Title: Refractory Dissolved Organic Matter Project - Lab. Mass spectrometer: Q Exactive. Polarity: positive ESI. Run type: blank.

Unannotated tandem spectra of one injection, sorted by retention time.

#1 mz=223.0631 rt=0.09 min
{(223.0612,100) (205.0854,16) (177.0908,20) (177.0547,19) (163.0744,9) (163.0386,8) (135.0796,15) (111.1395,7) (86.0044,8) (75.0143,8)}

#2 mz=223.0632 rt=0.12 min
{(223.0609,100) (205.0849,13) (177.0900,13) (169.8176,6) (167.0691,6) (163.1115,8) (163.0754,9) (163.0378,7) (149.0958,10) (93.9868,6)}

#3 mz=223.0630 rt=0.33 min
{(223.0611,100) (205.1219,8) (182.8464,8) (177.0903,12) (163.0749,9) (163.0378,13) (149.0954,13) (149.0591,10) (88.8903,8) (56.9866,8)}

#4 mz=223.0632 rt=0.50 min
{(223.0610,100) (207.0319,10) (206.8232,9) (195.0648,13) (192.9962,9) (177.1266,11) (177.0908,20) (174.0743,9) (163.0750,16) (101.9172,9)}

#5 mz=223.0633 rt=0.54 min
{(223.0611,100) (205.0851,17) (205.0491,11) (195.1157,8) (181.0852,8) (181.0484,8) (177.0895,21) (163.1111,11) (163.0377,9) (149.0585,9)}

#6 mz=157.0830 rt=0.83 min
{(157.0829,100) (144.9643,6) (143.0322,2) (142.0765,7) (133.9485,3) (129.0684,4) (126.9547,2) (125.0217,2) (97.0274,3) (74.9863,2)}

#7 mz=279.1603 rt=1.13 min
{(279.1588,34) (261.1475,20) (227.0149,17) (219.1008,37) (149.0229,100) (146.9470,14) (116.9736,14) (97.9631,15) (77.0760,14) (62.0807,14)}

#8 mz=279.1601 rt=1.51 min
{(279.1605,35) (261.7364,17) (233.1182,18) (219.1011,32) (205.0846,16) (191.1044,18) (174.2174,17) (169.9505,16) (149.0229,100) (123.8667,17)}

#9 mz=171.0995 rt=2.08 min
{(171.0979,100) (156.0922,2) (147.9442,3) (143.0849,2) (111.0428,2) (94.1316,2) (89.0703,5) (84.9353,2)}

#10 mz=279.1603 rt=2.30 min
{(279.1592,36) (219.1013,16) (215.1448,15) (210.8362,12) (191.1038,12) (161.1874,15) (149.0228,100) (101.0093,13) (70.9383,12) (61.0741,12)}

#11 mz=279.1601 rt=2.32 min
{(279.1599,28) (219.1010,33) (194.9285,16) (186.9548,16) (169.9726,16) (156.0271,16) (149.0227,100) (88.9238,16) (87.0630,17)}

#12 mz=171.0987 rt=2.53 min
{(171.0984,100) (153.0537,1) (143.0850,1) (111.0434,2) (90.8909,1) (89.0703,5) (73.0593,1)}

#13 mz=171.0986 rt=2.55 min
{(171.0983,100) (156.0920,1) (143.0845,2) (135.8495,1) (90.9062,1) (89.0702,4) (76.8765,1)}

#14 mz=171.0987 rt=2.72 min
{(171.0987,100) (156.0930,1) (143.0849,2) (128.9501,1) (119.8367,1) (103.0855,1) (97.8944,1) (89.0709,2)}

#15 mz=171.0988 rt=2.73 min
{(171.0986,100) (152.0287,1) (150.8065,2) (147.9442,2) (143.0854,1) (89.0707,3) (79.9679,1) (66.0390,1) (53.9578,1)}

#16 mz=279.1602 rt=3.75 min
{(279.1570,61) (249.1150,19) (159.9875,19) (149.0226,100) (78.9737,17) (69.0037,18) (59.0201,17) (53.0280,16)}

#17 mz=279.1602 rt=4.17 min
{(279.1589,71) (261.1473,31) (249.1996,28) (233.1164,30) (219.0999,31) (219.0549,28) (210.8109,27) (149.0224,100) (86.0071,30) (76.9288,32)}

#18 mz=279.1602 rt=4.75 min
{(279.1577,67) (219.0986,18) (219.0569,36) (170.9515,21) (149.0222,100) (129.0569,20) (125.8464,17) (121.9860,17) (119.0313,19) (83.0391,18)}

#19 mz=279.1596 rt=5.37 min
{(279.1567,68) (241.1220,22) (219.1360,32) (219.0551,38) (199.9686,22) (149.8360,21) (149.0226,100) (136.0528,19) (117.1547,20) (86.0973,19)}

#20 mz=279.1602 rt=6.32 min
{(279.1574,61) (241.8080,19) (195.7933,20) (191.1038,24) (149.0230,100) (122.1322,19) (93.9998,20) (63.0437,20) (56.0358,18)}

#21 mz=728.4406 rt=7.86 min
{(303.1794,12) (259.1527,16) (241.1397,5) (215.1267,100)}

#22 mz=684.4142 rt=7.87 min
{(409.4644,7) (359.0310,9) (345.7195,6) (259.1530,12) (229.1439,15) (215.1272,100) (201.1117,7) (172.9274,7) (89.9062,6) (65.0790,7)}

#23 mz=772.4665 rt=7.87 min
{(605.2374,5) (568.3201,5) (355.4336,5) (303.1794,13) (278.3104,5) (259.1524,19) (257.0885,5) (215.1270,100) (128.9412,5) (71.9618,6)}

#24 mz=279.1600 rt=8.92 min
{(275.2270,25) (242.0491,30) (233.1160,30) (219.0990,28) (202.9714,25) (163.9991,30) (149.0228,100) (135.0794,28) (104.9394,27) (94.9468,25)}

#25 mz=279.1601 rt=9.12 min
{(274.0631,34) (261.1121,46) (260.2728,31) (219.0543,35) (218.8275,33) (177.2033,36) (177.0898,35) (153.0091,33) (149.0221,100) (66.9426,29)}

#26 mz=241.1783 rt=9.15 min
{(241.1765,100) (234.8300,1) (213.0901,3) (179.1987,2) (134.0156,2) (127.1310,2) (105.0022,2) (83.0590,2) (50.0368,1)}

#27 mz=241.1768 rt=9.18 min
{(241.1767,100) (211.0797,2) (181.2309,2) (143.1303,1) (119.8406,2) (73.8770,2) (59.9693,1)}

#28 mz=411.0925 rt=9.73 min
{(411.0919,100) (385.3706,4) (354.0356,4) (344.0070,4) (309.8267,4) (267.8917,4) (181.0655,4) (146.8673,4) (111.8877,4) (76.8825,3)}

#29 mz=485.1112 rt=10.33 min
{(485.1098,100) (358.9737,2) (329.9606,2) (252.8624,2) (243.8755,2) (228.2296,5) (180.0380,2) (135.0740,2) (123.9385,3) (77.8733,2)}

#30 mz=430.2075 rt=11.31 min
{(274.0920,11) (205.9569,11) (161.9673,100)}

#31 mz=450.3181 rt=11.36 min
{(450.3171,96) (404.3122,8) (360.3223,100) (358.3067,20)}

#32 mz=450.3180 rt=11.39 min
{(450.3173,98) (404.3114,9) (360.3223,100) (358.3070,19)}

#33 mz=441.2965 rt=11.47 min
{(441.2983,100) (383.1830,17) (331.1635,2) (315.1556,27) (266.8179,2) (245.9488,2) (208.8913,2) (205.8775,2) (171.0046,3) (77.0865,2)}

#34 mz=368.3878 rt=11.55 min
{(368.3876,100) (88.0752,1)}

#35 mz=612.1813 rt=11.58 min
{(357.0668,100) (356.0695,37) (355.0688,60) (301.0584,34) (299.0608,37) (285.0083,19) (241.0910,25) (239.0941,56) (167.0549,28) (91.0569,35)}

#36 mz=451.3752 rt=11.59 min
{(451.3782,100) (405.3173,6) (361.3256,62) (360.3215,7) (359.3096,15)}

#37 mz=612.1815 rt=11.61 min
{(357.0672,100) (356.0699,37) (355.0692,58) (301.0587,31) (299.0611,37) (285.0088,21) (241.0913,25) (239.0945,55) (167.0550,27) (91.0569,36)}

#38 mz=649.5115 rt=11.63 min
{(507.3757,22) (491.3800,100) (475.3486,57) (447.3539,90) (431.3599,15) (419.3221,24) (363.2610,18) (335.2292,51) (307.1982,68) (291.2032,31)}

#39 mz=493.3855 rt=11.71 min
{(493.3863,100) (433.3639,32) (381.2616,5) (362.1796,2) (322.2314,2) (307.1550,2) (175.0358,2) (105.0780,2) (85.1143,2) (82.8812,2)}

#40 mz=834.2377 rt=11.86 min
{(361.0249,29) (359.0269,40) (357.0665,57) (356.0691,47) (355.0681,88) (301.0586,45) (300.0606,44) (299.0605,100) (239.0939,88) (167.0548,56)}

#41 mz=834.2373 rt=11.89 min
{(359.0264,40) (357.0663,62) (356.0688,41) (355.0682,79) (301.0585,42) (300.0603,34) (299.0604,100) (239.0940,91) (225.0421,31) (167.0546,64)}

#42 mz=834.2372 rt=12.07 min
{(359.0271,40) (357.0666,61) (356.0693,40) (355.0687,77) (301.0582,43) (300.0611,38) (299.0605,100) (239.0939,88) (225.0420,28) (167.0547,50)}

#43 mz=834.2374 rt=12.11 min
{(359.0270,40) (357.0666,52) (356.0692,35) (355.0685,69) (301.0585,43) (300.0611,36) (299.0606,100) (239.0941,83) (167.0548,55) (91.0568,30)}

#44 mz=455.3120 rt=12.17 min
{(455.3186,100) (337.1405,3) (329.1724,11) (329.1353,6) (315.1552,27) (278.8880,2) (189.0147,3) (171.0048,6) (170.9518,1) (141.1267,8)}

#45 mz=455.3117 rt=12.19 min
{(337.1363,11) (336.7174,6) (329.1705,29) (329.1336,20) (315.1551,100) (271.0070,6) (181.1184,10) (171.0838,6) (171.0038,16) (141.1258,18)}

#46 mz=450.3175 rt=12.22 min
{(450.3171,95) (404.3103,9) (360.3217,100) (358.3060,21)}

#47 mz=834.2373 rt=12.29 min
{(361.0237,27) (359.0268,36) (357.0669,43) (356.0696,34) (355.0684,78) (301.0589,36) (300.0601,29) (299.0605,100) (239.0940,80) (167.0546,50)}

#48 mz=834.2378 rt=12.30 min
{(359.0266,41) (357.0668,58) (356.0695,37) (355.0685,85) (301.0582,46) (300.0606,37) (299.0604,100) (239.0939,85) (225.0420,38) (167.0548,58)}

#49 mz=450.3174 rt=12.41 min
{(450.3175,100) (404.3134,8) (360.3222,100) (358.3070,20)}

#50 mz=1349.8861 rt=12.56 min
{(1005.2332,5) (727.4720,10) (687.4396,56) (686.4356,100) (685.4319,51)}

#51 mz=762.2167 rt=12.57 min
{(361.0250,64) (360.0283,29) (359.0282,30) (301.0584,100) (300.0613,51) (299.0610,71) (241.0915,30) (239.0940,38) (167.0549,54) (91.0568,29)}

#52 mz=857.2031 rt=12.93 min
{(857.2025,100) (702.3246,2) (426.1650,2) (399.6623,1) (366.2415,2) (224.1656,2) (208.1042,2) (182.9713,2) (153.1813,2) (75.0299,2)}

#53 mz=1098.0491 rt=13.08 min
{(1071.5581,7) (1059.7620,8) (1030.7073,7) (876.6858,7) (561.5236,42) (560.5179,100) (559.5153,51) (544.9078,7) (95.0289,7) (76.8771,6)}

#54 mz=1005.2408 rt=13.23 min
{(1005.2382,100) (545.4338,4) (543.2935,4) (457.3958,4) (348.7198,4) (341.9135,4) (335.7748,4) (272.1718,4) (270.7589,4) (84.9083,4)}

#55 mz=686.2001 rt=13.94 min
{(361.0247,100) (360.0270,55) (359.0268,93) (357.0662,29) (355.0687,28) (239.0939,56) (225.0420,29) (167.0547,36) (114.0727,26) (91.0567,34)}

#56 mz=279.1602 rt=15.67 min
{(261.1115,18) (222.8941,16) (219.1009,25) (212.8195,16) (205.1225,16) (191.1076,27) (149.0225,100) (118.8945,16) (118.1264,16) (85.9373,20)}
